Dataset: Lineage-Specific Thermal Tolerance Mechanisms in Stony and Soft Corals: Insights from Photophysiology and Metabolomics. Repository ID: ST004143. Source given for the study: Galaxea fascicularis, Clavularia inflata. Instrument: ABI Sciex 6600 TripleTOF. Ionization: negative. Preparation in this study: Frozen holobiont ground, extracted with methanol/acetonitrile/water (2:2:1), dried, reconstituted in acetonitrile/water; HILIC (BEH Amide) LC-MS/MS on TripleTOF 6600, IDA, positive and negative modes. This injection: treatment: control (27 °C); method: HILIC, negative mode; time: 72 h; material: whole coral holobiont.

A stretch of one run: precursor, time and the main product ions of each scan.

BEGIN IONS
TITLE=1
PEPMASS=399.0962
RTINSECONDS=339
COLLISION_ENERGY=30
175.006 100
319.051 77
317.055 55
317.065 27
61.986 12
130.070 11
236.860 5
210.033 4
88.043 4
147.009 4
END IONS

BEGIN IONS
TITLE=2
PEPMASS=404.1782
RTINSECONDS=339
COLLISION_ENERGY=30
316.124 100
360.159 62
330.148 60
360.169 44
202.079 33
130.065 32
229.129 32
259.111 30
360.138 27
61.992 24
158.096 18
145.063 11
130.055 11
113.032 5
END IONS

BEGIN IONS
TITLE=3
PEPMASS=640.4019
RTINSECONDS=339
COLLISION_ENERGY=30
640.404 100
610.393 40
596.375 16
622.386 6
596.391 2
464.289 1
END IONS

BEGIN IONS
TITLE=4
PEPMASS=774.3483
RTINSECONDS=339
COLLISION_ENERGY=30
774.350 100
730.321 17
END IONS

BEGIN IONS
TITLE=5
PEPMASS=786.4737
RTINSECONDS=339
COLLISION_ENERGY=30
786.468 100
768.410 20
698.414 9
768.509 7
742.461 5
END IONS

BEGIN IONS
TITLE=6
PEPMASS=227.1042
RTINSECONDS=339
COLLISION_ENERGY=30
121.031 100
59.015 17
96.007 7
END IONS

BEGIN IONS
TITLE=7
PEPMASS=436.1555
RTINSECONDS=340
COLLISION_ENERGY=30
130.062 100
88.042 27
END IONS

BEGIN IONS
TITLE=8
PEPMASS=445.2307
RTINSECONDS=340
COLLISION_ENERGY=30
415.204 100
415.287 80
145.096 53
145.083 12
210.089 7
134.047 6
END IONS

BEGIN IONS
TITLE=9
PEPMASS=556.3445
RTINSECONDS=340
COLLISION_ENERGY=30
556.346 100
299.211 3
512.269 3
512.337 2
452.230 1
512.291 1
522.294 1
229.168 1
END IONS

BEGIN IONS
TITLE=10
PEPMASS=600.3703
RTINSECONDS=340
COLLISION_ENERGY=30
600.370 100
556.345 8
582.309 7
556.366 6
570.369 4
271.182 3
257.162 2
570.351 2
253.165 1
END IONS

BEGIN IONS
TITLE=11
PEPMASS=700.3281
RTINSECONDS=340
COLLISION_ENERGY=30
700.329 100
656.297 40
END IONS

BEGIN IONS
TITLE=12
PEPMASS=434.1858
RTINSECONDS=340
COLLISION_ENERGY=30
374.168 100
231.102 63
360.152 39
316.124 18
END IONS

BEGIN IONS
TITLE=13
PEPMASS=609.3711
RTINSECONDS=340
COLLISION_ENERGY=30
565.349 100
565.412 5
242.192 3
END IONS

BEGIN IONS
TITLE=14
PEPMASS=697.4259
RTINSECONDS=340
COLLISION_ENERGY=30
653.408 100
565.349 56
199.176 11
END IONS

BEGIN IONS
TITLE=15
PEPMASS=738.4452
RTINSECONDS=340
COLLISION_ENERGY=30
68.404 100
END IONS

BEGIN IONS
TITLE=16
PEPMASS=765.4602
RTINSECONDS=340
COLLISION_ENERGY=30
765.461 100
721.438 4
735.460 3
END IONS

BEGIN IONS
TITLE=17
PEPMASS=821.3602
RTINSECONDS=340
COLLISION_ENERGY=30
821.366 100
803.313 16
803.380 10
533.265 3
END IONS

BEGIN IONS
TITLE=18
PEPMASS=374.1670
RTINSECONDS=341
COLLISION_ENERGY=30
216.103 100
330.135 80
130.063 62
131.046 39
344.160 38
286.158 35
159.079 26
144.074 16
127.049 15
330.146 12
141.074 8
73.044 6
END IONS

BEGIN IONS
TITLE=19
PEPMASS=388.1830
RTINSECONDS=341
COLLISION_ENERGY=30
358.175 100
344.167 16
61.987 14
END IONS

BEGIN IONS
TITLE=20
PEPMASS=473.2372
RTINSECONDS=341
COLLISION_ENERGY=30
473.236 100
443.229 80
158.091 41
184.069 37
455.228 23
145.074 20
END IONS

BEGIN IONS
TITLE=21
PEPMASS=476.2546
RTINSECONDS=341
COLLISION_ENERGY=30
458.240 100
286.153 79
145.092 56
345.228 29
END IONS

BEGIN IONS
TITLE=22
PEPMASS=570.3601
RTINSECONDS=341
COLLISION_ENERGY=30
570.364 100
540.283 16
552.276 10
526.247 10
257.164 2
END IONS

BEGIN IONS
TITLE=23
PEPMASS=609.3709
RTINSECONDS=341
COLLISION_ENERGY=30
565.348 100
609.378 37
419.232 5
END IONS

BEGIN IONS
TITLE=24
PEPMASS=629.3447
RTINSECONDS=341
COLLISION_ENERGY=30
549.290 100
611.330 72
541.341 67
585.326 22
END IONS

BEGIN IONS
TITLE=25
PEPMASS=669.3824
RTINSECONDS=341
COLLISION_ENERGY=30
669.382 100
669.432 19
669.328 6
669.294 1
END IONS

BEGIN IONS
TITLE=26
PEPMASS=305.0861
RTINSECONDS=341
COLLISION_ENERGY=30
97.030 100
59.014 91
125.024 28
END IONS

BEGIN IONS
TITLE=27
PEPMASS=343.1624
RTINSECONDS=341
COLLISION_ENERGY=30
145.099 100
171.080 79
283.272 76
140.081 71
127.090 68
201.032 64
299.250 52
131.083 35
200.174 32
END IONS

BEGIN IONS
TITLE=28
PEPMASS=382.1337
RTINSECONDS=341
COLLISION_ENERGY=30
89.023 100
END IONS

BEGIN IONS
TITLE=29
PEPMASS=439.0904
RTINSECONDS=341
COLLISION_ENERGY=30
66.001 100
395.100 89
194.046 78
395.121 67
200.058 47
200.049 24
59.013 17
194.057 16
END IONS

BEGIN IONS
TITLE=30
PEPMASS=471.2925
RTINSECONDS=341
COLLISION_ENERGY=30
471.298 100
172.105 29
285.205 16
END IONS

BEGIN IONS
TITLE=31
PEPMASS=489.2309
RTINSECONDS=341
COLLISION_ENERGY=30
415.198 100
489.236 92
445.209 85
213.088 38
427.196 36
459.220 31
298.119 25
231.107 18
182.058 10
201.099 10
198.128 8
445.179 8
98.018 8
298.108 7
END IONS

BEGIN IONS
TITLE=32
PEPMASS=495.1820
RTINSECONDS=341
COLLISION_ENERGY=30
495.188 100
465.185 52
421.166 21
284.113 17
314.115 14
294.097 14
477.170 13
END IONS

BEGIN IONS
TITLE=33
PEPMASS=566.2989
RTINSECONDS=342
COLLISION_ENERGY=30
566.282 100
566.310 100
END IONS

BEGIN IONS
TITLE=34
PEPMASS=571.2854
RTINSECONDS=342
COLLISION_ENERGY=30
571.288 100
554.253 31
527.257 11
258.121 8
553.322 2
END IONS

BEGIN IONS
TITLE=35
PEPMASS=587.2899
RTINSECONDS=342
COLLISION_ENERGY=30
587.298 100
557.259 16
569.280 6
543.296 6
569.313 2
543.319 2
END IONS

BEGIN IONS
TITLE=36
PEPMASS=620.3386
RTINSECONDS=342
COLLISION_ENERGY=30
576.318 100
620.329 48
590.332 21
576.347 10
END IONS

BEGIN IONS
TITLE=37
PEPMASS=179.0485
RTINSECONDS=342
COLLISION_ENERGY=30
90.973 100
59.014 81
END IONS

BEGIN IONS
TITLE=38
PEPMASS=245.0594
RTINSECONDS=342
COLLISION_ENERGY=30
135.057 100
130.091 81
46.997 68
179.049 52
153.062 16
140.079 15
126.042 10
56.997 6
153.070 5
122.045 5
109.036 4
END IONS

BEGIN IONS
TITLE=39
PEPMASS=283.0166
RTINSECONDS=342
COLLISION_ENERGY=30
191.017 100
182.923 71
191.032 55
59.018 30
END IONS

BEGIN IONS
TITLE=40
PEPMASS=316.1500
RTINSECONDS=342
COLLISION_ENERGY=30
281.117 100
130.088 43
138.089 36
183.111 23
256.232 22
193.132 19
157.137 13
124.040 8
END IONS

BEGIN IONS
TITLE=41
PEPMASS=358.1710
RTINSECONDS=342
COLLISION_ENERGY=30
316.207 100
128.040 53
102.057 32
138.055 22
END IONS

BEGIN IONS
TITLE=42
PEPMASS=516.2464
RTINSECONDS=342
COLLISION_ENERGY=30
516.252 100
472.293 71
486.314 36
371.201 23
472.223 19
472.235 16
472.311 16
486.245 13
301.186 10
454.218 10
243.142 9
186.120 6
415.269 3
END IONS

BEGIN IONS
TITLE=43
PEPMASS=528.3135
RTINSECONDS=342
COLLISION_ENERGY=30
284.134 100
284.155 67
128.035 19
END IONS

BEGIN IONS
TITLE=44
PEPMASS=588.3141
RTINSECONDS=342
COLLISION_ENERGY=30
588.318 100
215.120 1
END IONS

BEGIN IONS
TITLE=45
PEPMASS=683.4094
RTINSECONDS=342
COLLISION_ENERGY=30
683.416 100
653.394 7
END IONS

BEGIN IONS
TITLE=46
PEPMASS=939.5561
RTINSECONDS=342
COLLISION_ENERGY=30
939.560 100
683.393 24
END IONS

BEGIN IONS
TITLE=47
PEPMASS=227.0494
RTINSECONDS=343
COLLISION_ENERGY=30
121.034 100
146.051 27
END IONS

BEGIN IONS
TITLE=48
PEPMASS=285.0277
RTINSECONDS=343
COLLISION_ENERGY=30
285.023 100
59.012 46
225.013 39
164.983 34
152.992 24
88.040 19
80.967 18
END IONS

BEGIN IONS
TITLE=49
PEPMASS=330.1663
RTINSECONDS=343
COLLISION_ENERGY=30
180.098 100
201.127 85
74.030 51
102.055 30
END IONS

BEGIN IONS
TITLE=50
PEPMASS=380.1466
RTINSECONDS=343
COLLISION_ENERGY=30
128.032 100
164.070 23
END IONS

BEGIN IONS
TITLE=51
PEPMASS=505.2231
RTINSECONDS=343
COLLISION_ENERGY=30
475.211 100
505.222 34
END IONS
